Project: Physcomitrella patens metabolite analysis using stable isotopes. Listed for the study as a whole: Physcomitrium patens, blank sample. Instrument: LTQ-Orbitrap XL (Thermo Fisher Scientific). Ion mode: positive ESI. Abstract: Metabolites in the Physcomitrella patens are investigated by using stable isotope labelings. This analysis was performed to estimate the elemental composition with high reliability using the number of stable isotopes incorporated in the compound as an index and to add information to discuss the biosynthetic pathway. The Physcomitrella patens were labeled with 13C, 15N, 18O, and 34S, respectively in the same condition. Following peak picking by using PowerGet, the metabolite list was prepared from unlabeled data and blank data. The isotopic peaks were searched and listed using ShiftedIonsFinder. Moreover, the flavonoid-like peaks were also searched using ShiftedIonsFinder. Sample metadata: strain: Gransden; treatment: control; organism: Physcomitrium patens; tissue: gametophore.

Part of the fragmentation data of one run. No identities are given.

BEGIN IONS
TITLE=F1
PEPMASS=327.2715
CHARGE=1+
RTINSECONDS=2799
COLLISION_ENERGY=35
309.214 100
249.288 8
213.138 7
227.207 5
291.185 4
143.141 3
129.087 3
281.145 3
169.187 3
111.081 2
END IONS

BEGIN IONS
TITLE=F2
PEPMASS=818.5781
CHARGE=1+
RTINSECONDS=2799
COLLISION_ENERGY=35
639.483 100
547.653 50
621.133 43
405.101 25
747.361 23
704.560 22
529.520 21
541.881 21
578.261 19
409.136 18
END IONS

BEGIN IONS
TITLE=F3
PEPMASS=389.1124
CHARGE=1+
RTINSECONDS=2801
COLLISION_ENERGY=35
296.886 100
371.029 17
149.088 12
223.018 7
166.877 6
137.128 5
370.277 5
281.089 4
133.099 3
357.233 3
END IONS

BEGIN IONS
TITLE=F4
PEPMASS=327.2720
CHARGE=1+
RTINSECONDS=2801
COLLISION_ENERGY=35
309.264 100
213.127 7
249.239 6
227.181 6
291.290 4
129.059 4
143.107 4
281.003 4
169.183 2
155.132 2
END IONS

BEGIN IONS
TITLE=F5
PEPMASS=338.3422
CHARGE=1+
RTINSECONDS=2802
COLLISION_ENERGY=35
322.311 100
321.282 96
304.357 79
303.318 72
212.173 7
226.282 7
254.217 7
282.321 6
121.165 5
255.309 5
END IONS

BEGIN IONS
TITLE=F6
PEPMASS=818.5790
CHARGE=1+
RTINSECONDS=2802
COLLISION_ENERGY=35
639.342 100
800.432 45
335.264 29
621.454 25
545.478 19
638.426 15
801.383 13
511.216 13
787.695 13
561.473 13
END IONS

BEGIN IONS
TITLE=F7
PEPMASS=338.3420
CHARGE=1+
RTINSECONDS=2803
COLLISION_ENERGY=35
321.299 100
303.302 65
322.331 21
304.361 15
268.221 7
254.242 6
240.214 6
163.185 6
198.146 5
282.207 5
END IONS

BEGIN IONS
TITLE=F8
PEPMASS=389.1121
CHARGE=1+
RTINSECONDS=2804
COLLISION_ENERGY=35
296.974 100
370.979 12
149.078 11
281.089 7
137.120 6
222.978 6
133.077 3
370.320 3
151.169 2
119.060 1
END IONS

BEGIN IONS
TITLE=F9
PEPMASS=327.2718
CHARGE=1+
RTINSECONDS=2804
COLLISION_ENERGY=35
309.138 100
213.139 7
227.131 5
129.114 5
291.265 4
155.077 3
281.315 3
143.041 3
111.153 2
199.158 2
END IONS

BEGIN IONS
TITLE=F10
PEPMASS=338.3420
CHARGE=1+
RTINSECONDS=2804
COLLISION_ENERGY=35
321.241 100
322.320 89
303.320 75
226.130 9
163.146 9
254.292 8
177.206 7
268.243 7
184.197 7
212.246 6
END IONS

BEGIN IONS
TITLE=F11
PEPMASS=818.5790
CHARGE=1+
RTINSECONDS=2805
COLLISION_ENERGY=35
639.474 100
800.510 31
728.318 26
799.416 23
758.210 19
407.286 16
638.098 15
488.454 15
783.054 14
729.209 12
END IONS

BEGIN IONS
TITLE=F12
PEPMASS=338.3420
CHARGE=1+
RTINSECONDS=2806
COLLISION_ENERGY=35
321.237 100
303.308 67
322.258 20
304.293 16
240.242 9
254.203 9
226.203 7
282.263 6
212.261 6
268.298 5
END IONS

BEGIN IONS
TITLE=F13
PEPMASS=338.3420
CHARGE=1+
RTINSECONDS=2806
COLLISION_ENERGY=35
321.249 100
322.346 84
303.294 65
212.203 8
268.223 8
149.098 8
163.172 8
135.176 7
226.267 7
254.275 6
END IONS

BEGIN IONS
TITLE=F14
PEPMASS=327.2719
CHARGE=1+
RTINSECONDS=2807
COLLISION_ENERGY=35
309.149 100
249.183 10
213.087 8
227.120 8
291.332 5
143.091 5
129.120 4
155.109 3
111.130 3
169.127 3
END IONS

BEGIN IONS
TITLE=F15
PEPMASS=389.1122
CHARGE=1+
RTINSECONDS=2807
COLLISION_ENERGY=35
297.097 100
371.000 25
149.076 16
135.155 10
137.108 10
223.108 9
370.210 6
136.054 6
357.059 5
133.173 5
END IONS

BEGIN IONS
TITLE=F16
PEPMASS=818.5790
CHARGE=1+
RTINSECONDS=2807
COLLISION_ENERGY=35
639.539 100
480.805 35
335.664 31
507.586 21
549.350 20
529.580 20
463.414 20
756.495 17
269.158 15
635.792 15
END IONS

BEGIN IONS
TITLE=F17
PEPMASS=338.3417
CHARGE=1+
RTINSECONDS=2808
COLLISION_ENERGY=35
321.276 100
303.297 71
149.186 8
268.176 8
240.256 8
212.194 7
226.250 6
198.228 6
163.208 5
135.140 5
END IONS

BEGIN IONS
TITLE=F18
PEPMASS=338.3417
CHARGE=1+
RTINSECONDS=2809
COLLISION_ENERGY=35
321.245 100
303.320 76
322.235 71
304.345 53
254.321 8
226.160 8
135.165 8
177.164 7
268.237 6
240.278 6
END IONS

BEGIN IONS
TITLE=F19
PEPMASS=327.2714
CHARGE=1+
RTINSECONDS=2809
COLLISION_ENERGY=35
309.207 100
249.107 9
291.300 7
213.220 7
227.044 6
129.153 4
143.116 3
253.151 3
281.218 3
157.098 2
END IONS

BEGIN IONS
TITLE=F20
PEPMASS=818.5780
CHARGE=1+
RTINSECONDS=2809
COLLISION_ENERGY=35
639.503 100
800.306 64
799.384 31
783.375 28
728.014 23
693.393 22
655.194 18
547.562 16
765.023 16
747.713 15
END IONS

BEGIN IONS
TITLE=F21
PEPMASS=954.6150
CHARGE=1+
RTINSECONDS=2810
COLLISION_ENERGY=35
935.897 100
613.625 58
922.857 33
873.760 32
697.291 29
938.003 23
609.033 22
589.710 21
918.342 21
865.616 20
END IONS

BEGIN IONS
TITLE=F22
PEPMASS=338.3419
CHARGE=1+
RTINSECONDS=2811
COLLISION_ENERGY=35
321.238 100
303.312 72
322.327 22
304.372 16
240.167 7
226.208 7
135.150 6
268.324 6
212.172 6
163.170 6
END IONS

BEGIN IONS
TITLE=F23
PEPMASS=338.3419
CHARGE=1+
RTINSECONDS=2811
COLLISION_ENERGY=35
321.265 100
322.291 71
303.300 66
304.336 51
135.134 8
149.192 8
254.302 8
226.289 6
240.277 6
212.260 6
END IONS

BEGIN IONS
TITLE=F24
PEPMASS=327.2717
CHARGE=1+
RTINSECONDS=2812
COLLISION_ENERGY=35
309.240 100
213.077 8
249.316 7
227.169 7
281.022 3
129.056 3
143.112 3
111.136 3
199.073 3
169.174 2
END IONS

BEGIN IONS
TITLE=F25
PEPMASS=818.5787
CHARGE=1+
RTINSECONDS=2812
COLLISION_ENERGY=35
639.508 100
800.504 73
693.674 41
782.844 41
677.644 36
801.963 35
561.268 32
619.721 31
759.271 31
602.033 29
END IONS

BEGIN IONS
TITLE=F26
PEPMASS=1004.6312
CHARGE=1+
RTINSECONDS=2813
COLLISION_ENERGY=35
914.353 100
663.639 94
721.519 73
589.451 66
653.624 62
688.532 59
367.346 50
747.630 47
683.614 45
633.557 42
END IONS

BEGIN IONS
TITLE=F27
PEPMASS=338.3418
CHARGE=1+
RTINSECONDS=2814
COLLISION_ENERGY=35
321.253 100
303.293 68
322.334 18
304.351 15
240.249 8
226.225 8
254.193 7
135.112 7
268.219 6
212.240 6
END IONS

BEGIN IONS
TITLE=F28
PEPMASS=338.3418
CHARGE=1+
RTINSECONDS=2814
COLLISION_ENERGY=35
321.236 100
303.290 73
322.288 65
304.328 47
149.162 8
240.281 7
254.236 7
177.187 7
198.234 6
226.266 6
END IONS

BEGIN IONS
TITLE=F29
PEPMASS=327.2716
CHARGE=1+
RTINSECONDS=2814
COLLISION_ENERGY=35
309.233 100
249.238 10
213.103 8
227.102 7
143.109 5
129.147 4
291.187 4
155.138 4
281.298 3
199.153 2
END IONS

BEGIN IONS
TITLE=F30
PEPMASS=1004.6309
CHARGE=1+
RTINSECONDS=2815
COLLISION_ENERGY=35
894.777 100
986.847 98
507.432 86
617.203 82
928.758 78
407.228 78
985.509 71
913.579 71
719.238 70
972.486 60
END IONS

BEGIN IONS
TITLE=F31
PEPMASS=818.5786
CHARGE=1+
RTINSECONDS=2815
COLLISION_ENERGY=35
758.432 100
800.302 89
538.720 82
639.741 71
632.776 65
335.318 64
703.323 63
733.732 60
549.284 60
638.462 53
END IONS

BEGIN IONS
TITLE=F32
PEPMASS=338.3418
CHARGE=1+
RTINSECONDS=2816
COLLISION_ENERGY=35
321.214 100
303.309 72
322.263 26
304.316 16
254.224 8
240.252 8
226.270 7
268.167 6
177.143 5
282.253 5
END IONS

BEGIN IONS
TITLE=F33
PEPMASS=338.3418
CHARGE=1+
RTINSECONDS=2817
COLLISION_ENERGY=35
321.301 100
303.328 63
322.283 51
254.199 7
149.170 7
240.260 6
226.190 5
177.219 5
198.211 5
282.249 5
END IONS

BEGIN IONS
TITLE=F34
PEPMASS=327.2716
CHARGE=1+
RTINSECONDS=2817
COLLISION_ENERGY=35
309.142 100
249.292 8
227.108 6
129.140 5
143.130 3
291.339 3
199.112 3
155.156 2
183.056 2
281.236 2
END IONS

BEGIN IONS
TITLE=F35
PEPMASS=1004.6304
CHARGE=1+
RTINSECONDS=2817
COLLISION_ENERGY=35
749.442 100
986.266 74
579.386 73
600.074 72
408.062 64
903.792 61
801.851 50
859.495 42
846.242 40
889.754 39
END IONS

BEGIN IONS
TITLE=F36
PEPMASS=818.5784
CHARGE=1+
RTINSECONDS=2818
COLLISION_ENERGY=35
639.707 100
800.305 78
335.236 28
801.233 22
730.186 14
733.535 13
660.418 13
808.853 13
336.183 12
297.334 12
END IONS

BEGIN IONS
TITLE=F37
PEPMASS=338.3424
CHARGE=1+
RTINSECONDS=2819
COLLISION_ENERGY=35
321.286 100
303.307 70
322.293 22
254.235 8
240.195 8
268.249 7
226.203 6
163.212 6
212.193 5
111.146 5
END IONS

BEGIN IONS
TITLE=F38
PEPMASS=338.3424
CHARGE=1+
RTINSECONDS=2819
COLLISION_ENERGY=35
321.234 100
303.313 72
322.273 53
304.317 42
163.194 7
149.171 7
254.259 7
226.139 7
135.153 6
240.240 6
END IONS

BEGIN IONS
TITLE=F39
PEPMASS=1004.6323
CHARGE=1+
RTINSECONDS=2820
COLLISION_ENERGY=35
905.911 100
691.771 98
663.441 94
649.401 82
914.369 81
710.218 76
383.025 75
611.813 71
802.632 65
361.079 60
END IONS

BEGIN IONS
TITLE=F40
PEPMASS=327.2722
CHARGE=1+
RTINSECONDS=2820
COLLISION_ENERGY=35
309.201 100
249.107 10
213.262 5
227.161 4
129.115 4
291.307 4
143.066 4
281.273 3
155.149 3
111.076 3
END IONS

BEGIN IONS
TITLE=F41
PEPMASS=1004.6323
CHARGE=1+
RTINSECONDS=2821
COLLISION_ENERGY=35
721.623 100
587.454 96
751.708 60
955.461 60
614.614 52
348.323 52
384.392 48
425.362 47
313.271 46
961.823 45
END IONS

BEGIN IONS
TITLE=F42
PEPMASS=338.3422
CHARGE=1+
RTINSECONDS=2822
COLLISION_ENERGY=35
321.219 100
303.307 68
322.361 20
304.372 14
240.221 8
226.165 7
254.283 6
163.180 6
268.287 6
282.332 5
END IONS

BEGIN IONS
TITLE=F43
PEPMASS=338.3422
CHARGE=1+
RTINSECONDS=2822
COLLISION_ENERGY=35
321.223 100
303.270 70
322.370 47
304.371 37
163.181 8
240.265 7
254.213 6
135.140 6
212.260 5
226.288 5
END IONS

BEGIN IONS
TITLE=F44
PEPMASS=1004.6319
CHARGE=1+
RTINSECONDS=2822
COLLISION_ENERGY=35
663.419 100
673.560 94
842.525 94
683.612 83
463.236 71
914.577 69
918.798 65
583.781 48
874.560 47
659.542 45
END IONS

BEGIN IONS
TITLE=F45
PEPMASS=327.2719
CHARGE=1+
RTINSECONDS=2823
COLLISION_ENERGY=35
309.229 100
227.153 8
249.260 7
213.058 6
143.103 4
291.303 4
281.187 4
199.125 2
169.109 2
239.182 1
END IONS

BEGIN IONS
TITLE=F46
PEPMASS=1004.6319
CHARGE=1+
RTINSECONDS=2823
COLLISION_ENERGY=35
907.848 100
986.752 99
359.327 97
985.602 79
750.389 66
683.521 65
987.474 57
920.528 57
707.270 54
971.262 52
END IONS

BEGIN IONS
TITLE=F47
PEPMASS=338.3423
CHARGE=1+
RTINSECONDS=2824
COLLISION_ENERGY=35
321.227 100
303.287 66
322.273 17
304.324 17
240.216 7
268.227 6
254.208 6
212.257 6
226.148 5
135.094 5
END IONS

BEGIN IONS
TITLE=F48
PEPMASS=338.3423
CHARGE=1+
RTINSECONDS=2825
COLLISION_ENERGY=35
321.259 100
303.326 69
322.256 53
304.296 42
149.167 7
163.156 7
226.141 7
177.136 6
268.266 6
212.234 6
END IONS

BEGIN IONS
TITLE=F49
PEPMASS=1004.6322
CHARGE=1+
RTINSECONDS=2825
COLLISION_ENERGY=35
986.565 100
663.556 68
747.561 53
720.770 48
452.016 45
629.276 33
762.692 27
951.624 26
972.615 24
985.484 21
END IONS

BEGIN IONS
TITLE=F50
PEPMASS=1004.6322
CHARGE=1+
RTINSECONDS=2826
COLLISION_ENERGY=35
987.321 100
405.328 67
748.587 54
842.978 52
662.611 44
944.756 39
987.961 38
846.563 36
923.020 35
968.518 34
END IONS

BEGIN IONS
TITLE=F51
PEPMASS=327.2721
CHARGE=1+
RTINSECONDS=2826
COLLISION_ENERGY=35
309.146 100
213.084 7
227.062 5
291.239 5
143.061 4
129.068 4
281.221 3
199.131 2
155.148 2
156.995 2
END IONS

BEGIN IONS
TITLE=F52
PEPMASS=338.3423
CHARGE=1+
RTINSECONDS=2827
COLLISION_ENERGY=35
321.259 100
303.289 68
304.372 17
240.197 7
149.164 7
268.229 7
254.289 7
212.253 5
282.224 5
198.243 5
END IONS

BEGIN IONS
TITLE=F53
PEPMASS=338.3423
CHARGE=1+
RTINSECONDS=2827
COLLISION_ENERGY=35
321.263 100
303.289 70
322.289 66
149.163 9
240.189 7
226.170 7
177.205 6
156.168 5
212.214 5
198.225 5
END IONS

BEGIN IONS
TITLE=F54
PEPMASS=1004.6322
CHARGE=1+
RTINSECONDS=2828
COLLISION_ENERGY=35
637.107 100
985.957 84
644.413 61
729.501 55
683.605 52
391.393 41
673.307 41
663.626 36
578.963 34
680.931 33
END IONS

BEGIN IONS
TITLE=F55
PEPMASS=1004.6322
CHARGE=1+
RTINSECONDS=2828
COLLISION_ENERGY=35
618.595 100
599.295 96
669.377 91
988.475 76
987.846 76
706.694 72
947.028 56
506.711 54
336.145 49
315.378 32
END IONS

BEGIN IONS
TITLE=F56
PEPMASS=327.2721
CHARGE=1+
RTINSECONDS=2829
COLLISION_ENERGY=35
309.175 100
249.175 7
227.153 6
213.057 6
143.151 4
291.265 4
129.057 3
281.261 3
169.148 2
109.112 2
END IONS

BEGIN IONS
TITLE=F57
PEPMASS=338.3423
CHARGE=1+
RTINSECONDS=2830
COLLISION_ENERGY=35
321.267 100
303.294 75
322.313 20
304.319 16
254.241 8
268.247 7
163.161 6
135.175 6
198.197 6
226.168 6
END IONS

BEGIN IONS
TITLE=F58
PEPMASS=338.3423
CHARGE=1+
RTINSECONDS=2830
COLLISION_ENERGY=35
321.259 100
303.351 67
322.249 51
149.182 7
254.269 6
226.244 6
212.200 5
198.163 5
184.210 5
282.246 4
END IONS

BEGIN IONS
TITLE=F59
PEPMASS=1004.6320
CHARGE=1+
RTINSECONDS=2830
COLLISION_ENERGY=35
848.056 100
941.623 83
889.514 65
663.470 57
985.906 49
917.682 44
775.471 39
747.528 35
894.635 33
588.924 33
END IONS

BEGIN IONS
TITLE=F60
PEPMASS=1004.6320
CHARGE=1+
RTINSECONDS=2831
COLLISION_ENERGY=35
650.458 100
918.456 90
701.590 60
847.538 53
986.531 44
966.901 39
639.464 36
661.256 35
646.369 33
431.317 33
END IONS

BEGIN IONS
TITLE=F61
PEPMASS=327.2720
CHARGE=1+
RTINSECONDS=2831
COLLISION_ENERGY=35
309.179 100
249.292 9
213.236 6
129.067 4
291.165 4
227.075 4
141.095 3
111.135 3
281.128 3
155.145 3
END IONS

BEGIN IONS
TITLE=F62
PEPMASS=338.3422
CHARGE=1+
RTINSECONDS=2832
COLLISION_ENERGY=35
321.252 100
303.274 75
322.305 19
240.229 8
254.269 7
268.268 7
135.144 6
212.228 6
282.232 6
198.142 5
END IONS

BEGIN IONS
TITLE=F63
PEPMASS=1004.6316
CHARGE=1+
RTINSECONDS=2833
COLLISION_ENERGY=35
705.729 100
747.740 78
841.843 71
828.826 63
986.718 57
596.733 49
652.250 48
960.770 44
807.390 42
359.308 42
END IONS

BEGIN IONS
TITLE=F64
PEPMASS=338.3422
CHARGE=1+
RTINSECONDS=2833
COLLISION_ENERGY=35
321.267 100
322.243 75
303.318 67
304.307 51
149.141 8
226.226 7
135.163 7
163.138 7
254.256 6
240.267 6
END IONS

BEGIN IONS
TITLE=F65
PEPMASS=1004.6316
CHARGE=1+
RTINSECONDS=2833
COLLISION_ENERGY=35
987.313 100
686.825 73
391.409 71
359.149 65
709.472 64
697.717 62
823.809 61
842.310 61
710.640 53
418.727 51
END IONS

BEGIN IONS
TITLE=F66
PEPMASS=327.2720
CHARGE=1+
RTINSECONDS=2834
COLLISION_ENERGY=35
309.155 100
249.250 8
213.257 6
227.105 6
291.216 4
281.194 4
143.087 3
129.104 3
155.006 3
199.118 2
END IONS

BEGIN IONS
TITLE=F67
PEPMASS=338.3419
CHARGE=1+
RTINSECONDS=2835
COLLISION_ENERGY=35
321.266 100
303.308 68
322.306 19
254.242 8
240.241 6
163.154 6
282.242 6
268.212 6
226.254 5
212.147 5
END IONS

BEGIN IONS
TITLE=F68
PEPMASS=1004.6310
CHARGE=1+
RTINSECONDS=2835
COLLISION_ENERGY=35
725.912 100
601.223 99
474.660 97
946.574 91
435.400 85
761.435 71
886.861 69
891.954 64
663.393 52
975.822 49
END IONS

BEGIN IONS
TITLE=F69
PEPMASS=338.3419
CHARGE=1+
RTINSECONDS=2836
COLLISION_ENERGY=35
321.252 100
303.322 72
322.241 62
304.327 47
135.159 7
240.182 7
226.230 7
212.196 6
177.160 6
282.323 5
END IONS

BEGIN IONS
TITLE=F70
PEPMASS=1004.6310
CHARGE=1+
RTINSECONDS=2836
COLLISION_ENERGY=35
881.698 100
496.156 58
987.451 51
934.611 49
960.104 39
359.225 36
842.552 35
754.466 35
645.320 35
848.662 34
END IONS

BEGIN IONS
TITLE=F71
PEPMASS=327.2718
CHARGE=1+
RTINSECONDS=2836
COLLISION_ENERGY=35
309.131 100
213.200 7
249.271 6
227.065 6
129.028 5
143.175 5
291.306 4
281.331 3
155.000 2
199.057 2
END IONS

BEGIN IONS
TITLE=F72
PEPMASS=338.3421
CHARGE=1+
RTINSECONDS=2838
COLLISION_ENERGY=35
321.289 100
303.305 69
322.280 20
304.338 17
240.304 8
254.268 7
268.302 7
212.258 6
177.199 4
198.218 4
END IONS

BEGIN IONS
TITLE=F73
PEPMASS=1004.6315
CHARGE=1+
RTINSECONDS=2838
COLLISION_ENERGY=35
628.484 100
663.613 83
919.017 81
620.136 67
807.506 67
832.127 57
435.445 51
986.184 48
521.167 47
659.938 47
END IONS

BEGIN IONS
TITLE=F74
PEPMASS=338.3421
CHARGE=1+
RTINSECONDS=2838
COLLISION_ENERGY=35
321.227 100
303.305 72
322.285 57
304.329 43
226.163 7
254.234 7
163.211 6
240.202 6
212.179 5
268.277 5
END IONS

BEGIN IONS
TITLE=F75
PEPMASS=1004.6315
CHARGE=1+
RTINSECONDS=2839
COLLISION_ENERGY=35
923.975 100
319.202 89
663.580 55
710.357 55
987.585 54
926.634 46
748.440 38
956.111 32
904.374 29
711.616 27
END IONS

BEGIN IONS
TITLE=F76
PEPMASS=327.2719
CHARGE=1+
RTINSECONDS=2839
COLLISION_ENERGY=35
309.262 100
249.160 8
213.122 6
227.097 5
291.350 5
129.053 4
281.245 3
143.151 3
199.103 3
155.160 2
END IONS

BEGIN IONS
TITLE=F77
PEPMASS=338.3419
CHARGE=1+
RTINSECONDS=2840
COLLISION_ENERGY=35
321.230 100
303.322 71
322.231 19
149.149 7
268.203 6
212.218 6
254.181 6
282.213 6
163.152 5
184.118 5
END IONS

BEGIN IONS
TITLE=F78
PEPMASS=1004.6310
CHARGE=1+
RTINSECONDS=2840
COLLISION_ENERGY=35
955.857 100
663.470 90
841.426 78
972.651 68
986.255 56
792.447 56
571.669 50
842.161 47
829.579 46
943.856 38
END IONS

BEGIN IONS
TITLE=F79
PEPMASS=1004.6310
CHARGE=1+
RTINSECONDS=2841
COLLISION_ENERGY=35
926.120 100
606.254 81
919.807 68
969.462 62
946.030 58
808.259 57
727.466 52
843.300 52
663.602 43
719.931 42
END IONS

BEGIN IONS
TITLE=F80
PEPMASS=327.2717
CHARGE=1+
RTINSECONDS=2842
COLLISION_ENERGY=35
309.173 100
249.176 8
227.042 6
213.180 6
143.181 5
129.111 4
169.177 3
291.243 3
281.189 2
199.038 2
END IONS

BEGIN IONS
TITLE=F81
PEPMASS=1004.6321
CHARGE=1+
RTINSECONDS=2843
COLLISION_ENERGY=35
708.556 100
663.376 70
986.031 61
725.267 41
893.716 40
960.771 39
490.775 31
554.465 30
534.471 29
723.328 28
END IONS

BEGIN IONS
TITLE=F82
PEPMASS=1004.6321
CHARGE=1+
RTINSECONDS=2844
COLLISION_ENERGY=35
664.214 100
842.816 83
986.550 76
763.365 61
646.706 57
743.689 48
921.862 45
553.698 41
844.828 40
359.167 39
END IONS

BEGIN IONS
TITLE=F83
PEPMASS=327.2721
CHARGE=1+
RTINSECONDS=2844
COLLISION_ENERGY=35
309.305 100
249.184 8
213.157 6
227.118 6
291.192 5
129.052 4
142.991 3
169.211 2
199.135 2
155.141 2
END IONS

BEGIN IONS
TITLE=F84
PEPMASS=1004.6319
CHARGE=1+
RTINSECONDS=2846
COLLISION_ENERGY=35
663.481 100
709.401 40
941.392 33
571.481 26
359.221 25
673.550 25
831.261 25
795.539 23
960.136 23
594.053 19
END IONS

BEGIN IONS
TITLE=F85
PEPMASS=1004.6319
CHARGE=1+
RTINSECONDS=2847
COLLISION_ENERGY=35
986.736 100
477.520 67
959.808 65
335.982 65
636.638 58
837.545 58
335.313 58
663.778 57
549.610 57
696.109 51
END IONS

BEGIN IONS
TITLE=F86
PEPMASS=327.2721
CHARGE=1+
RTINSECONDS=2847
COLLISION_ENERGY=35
309.207 100
249.200 9
213.129 7
227.089 6
129.125 5
143.173 4
281.043 3
291.215 3
199.008 2
267.167 2
END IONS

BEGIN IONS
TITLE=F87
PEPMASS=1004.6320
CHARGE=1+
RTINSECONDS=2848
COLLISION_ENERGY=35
985.835 100
663.657 40
543.474 37
988.547 36
508.404 35
359.294 33
832.561 21
593.295 18
792.685 17
726.331 16
END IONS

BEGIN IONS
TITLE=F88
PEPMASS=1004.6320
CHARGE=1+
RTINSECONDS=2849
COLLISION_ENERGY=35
987.299 100
917.172 93
889.623 74
903.366 73
890.857 62
663.569 56
659.477 51
759.734 46
685.600 39
831.867 38
END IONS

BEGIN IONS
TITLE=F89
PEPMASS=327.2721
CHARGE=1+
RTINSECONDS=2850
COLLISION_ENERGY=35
309.213 100
249.061 9
213.133 7
227.165 6
291.309 4
143.070 4
129.144 4
155.137 3
111.090 3
199.187 2
END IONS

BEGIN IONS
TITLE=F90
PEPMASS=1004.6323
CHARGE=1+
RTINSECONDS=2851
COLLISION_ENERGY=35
923.216 100
985.472 92
934.549 88
694.435 85
663.394 75
918.529 60
709.518 59
573.602 58
673.551 55
933.727 55
END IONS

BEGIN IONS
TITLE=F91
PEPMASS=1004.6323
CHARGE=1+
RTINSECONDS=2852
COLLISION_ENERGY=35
747.032 100
861.578 50
831.759 47
969.430 43
951.305 39
659.646 37
817.349 36
921.273 31
492.870 24
835.272 22
END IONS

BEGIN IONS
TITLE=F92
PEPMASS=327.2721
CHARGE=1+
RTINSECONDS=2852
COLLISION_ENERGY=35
309.319 100
308.705 15
249.288 10
213.115 8
227.086 5
129.160 5
143.152 4
281.124 4
291.231 3
111.101 3
END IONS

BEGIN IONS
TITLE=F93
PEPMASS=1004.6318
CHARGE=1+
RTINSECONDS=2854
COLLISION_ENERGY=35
663.545 100
631.672 33
747.677 31
793.433 30
842.650 29
986.554 26
892.130 26
943.963 24
954.874 21
968.691 21
END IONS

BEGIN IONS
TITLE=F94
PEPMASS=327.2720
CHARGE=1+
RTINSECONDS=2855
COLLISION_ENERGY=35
309.191 100
249.243 7
213.038 6
227.160 5
291.196 4
129.042 4
143.139 4
155.161 3
281.112 3
199.210 2
END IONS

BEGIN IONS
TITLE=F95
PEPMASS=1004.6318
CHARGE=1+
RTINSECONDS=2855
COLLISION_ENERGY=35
709.218 100
710.377 75
987.989 75
585.136 67
589.087 66
719.359 64
922.566 58
986.956 47
843.130 46
696.543 35
END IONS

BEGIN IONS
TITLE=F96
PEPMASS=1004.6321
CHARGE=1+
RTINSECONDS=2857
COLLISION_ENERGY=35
659.479 100
824.683 91
889.718 89
691.550 78
709.534 72
645.603 62
986.237 58
663.303 58
806.977 54
515.598 54
END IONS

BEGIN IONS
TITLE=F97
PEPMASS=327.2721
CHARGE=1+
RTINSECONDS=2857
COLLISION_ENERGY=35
309.201 100
249.210 10
213.077 5
227.238 5
143.144 4
281.165 4
291.274 3
129.007 3
155.144 3
169.139 2
END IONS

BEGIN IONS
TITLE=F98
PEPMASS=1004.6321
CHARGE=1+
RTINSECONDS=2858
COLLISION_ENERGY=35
666.577 100
807.988 85
986.626 80
720.761 78
510.100 72
664.490 70
554.337 58
913.166 57
905.622 57
410.402 55
END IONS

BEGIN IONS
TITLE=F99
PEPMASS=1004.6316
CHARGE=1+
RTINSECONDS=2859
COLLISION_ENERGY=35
986.900 100
959.669 90
847.698 62
677.675 54
709.428 43
920.743 40
698.290 32
770.333 31
951.640 28
694.393 26
END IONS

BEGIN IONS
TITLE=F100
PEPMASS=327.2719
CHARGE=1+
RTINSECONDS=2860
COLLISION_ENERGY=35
309.313 100
249.212 8
129.014 6
213.207 6
227.226 4
291.328 4
143.104 3
281.176 3
155.108 3
267.251 2
END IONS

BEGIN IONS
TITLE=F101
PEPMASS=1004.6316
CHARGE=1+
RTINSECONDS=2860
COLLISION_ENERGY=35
987.770 100
799.718 55
497.987 35
916.799 32
677.655 24
833.368 22
528.734 19
604.674 18
977.603 18
835.384 18
END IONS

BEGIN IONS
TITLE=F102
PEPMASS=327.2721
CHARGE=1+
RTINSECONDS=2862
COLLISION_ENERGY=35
309.186 100
227.178 6
213.155 6
291.270 4
129.084 4
143.116 3
155.095 2
281.251 2
169.169 2
199.189 2
END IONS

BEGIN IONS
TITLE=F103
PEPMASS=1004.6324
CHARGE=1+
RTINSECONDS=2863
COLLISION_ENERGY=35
359.348 100
840.045 62
943.703 59
985.690 58
696.353 58
747.718 57
806.501 55
919.667 54
663.343 44
783.412 40
END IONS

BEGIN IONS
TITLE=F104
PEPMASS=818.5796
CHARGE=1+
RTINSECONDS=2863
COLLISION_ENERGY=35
639.616 100
757.806 77
335.267 73
799.821 71
728.619 52
488.497 48
595.444 43
547.776 36
287.348 32
701.062 28
END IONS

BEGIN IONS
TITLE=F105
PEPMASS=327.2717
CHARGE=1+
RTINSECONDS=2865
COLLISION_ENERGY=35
309.182 100
249.214 10
213.148 8
227.135 6
129.102 5
143.088 3
291.241 3
281.350 3
199.111 2
185.202 2
END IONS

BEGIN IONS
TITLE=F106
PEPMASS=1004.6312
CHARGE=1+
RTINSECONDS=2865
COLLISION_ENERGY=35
487.493 100
779.502 84
710.015 84
673.660 82
363.004 66
665.984 61
986.771 59
694.108 56
806.683 50
397.231 44
END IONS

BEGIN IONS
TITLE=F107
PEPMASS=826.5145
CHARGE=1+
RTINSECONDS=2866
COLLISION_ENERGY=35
663.470 100
664.494 78
467.487 65
611.442 60
628.770 32
790.354 28
808.600 24
547.400 22
807.616 21
521.496 19
END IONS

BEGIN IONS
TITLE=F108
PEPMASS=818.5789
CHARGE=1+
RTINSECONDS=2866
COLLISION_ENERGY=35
639.426 100
800.288 38
733.172 29
673.144 23
285.259 22
507.950 22
660.433 18
334.778 17
684.282 17
746.662 17
END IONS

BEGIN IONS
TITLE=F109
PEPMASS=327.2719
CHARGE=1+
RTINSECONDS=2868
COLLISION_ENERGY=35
309.223 100
249.254 8
213.019 7
227.174 5
143.160 5
291.259 4
281.201 4
129.136 4
299.309 2
155.197 2
END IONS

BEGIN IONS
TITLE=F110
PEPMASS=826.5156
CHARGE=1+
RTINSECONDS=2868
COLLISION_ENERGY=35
467.339 100
664.570 51
663.481 45
373.221 25
611.465 22
807.907 20
790.515 18
521.409 16
520.221 15
628.464 14
END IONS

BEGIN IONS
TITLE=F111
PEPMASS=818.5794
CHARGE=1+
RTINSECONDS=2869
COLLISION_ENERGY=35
800.338 100
639.643 87
621.522 66
783.674 54
677.302 47
547.627 45
523.419 45
744.028 39
561.543 37
493.551 35
END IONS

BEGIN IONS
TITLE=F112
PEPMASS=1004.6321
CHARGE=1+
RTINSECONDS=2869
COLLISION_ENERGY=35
968.388 100
843.325 64
648.850 55
987.091 52
874.898 52
955.721 49
747.169 48
863.798 45
844.915 41
431.974 36
END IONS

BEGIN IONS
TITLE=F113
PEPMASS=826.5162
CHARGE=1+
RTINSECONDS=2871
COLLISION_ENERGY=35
467.381 100
663.539 41
664.617 25
611.358 23
808.450 20
628.878 18
373.224 18
313.281 16
790.490 13
520.436 12
END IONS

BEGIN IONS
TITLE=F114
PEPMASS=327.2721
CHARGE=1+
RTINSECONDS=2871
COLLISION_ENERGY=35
309.204 100
249.276 11
213.168 6
227.186 5
129.136 5
281.186 4
143.151 4
199.149 2
169.193 2
267.149 2
END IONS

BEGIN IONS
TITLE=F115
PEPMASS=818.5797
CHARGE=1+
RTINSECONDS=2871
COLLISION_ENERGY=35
639.411 100
800.432 67
335.352 53
509.295 45
799.631 45
677.091 30
444.321 25
704.655 21
457.367 21
541.399 19
END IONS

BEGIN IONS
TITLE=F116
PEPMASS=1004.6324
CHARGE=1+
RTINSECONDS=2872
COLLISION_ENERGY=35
709.554 100
683.342 73
747.602 69
673.630 67
478.492 50
627.120 49
801.479 47
708.684 40
960.474 37
803.488 36
END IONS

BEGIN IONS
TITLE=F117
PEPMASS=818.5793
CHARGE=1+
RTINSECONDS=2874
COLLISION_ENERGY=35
639.511 100
335.159 80
783.200 48
361.074 33
800.589 30
799.714 27
646.721 24
711.343 17
659.760 17
717.145 16
END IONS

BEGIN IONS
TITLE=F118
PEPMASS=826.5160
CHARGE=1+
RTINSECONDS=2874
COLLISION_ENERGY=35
467.383 100
663.519 66
664.443 42
520.509 31
790.570 29
611.372 23
521.478 22
808.477 21
628.934 16
373.373 15
END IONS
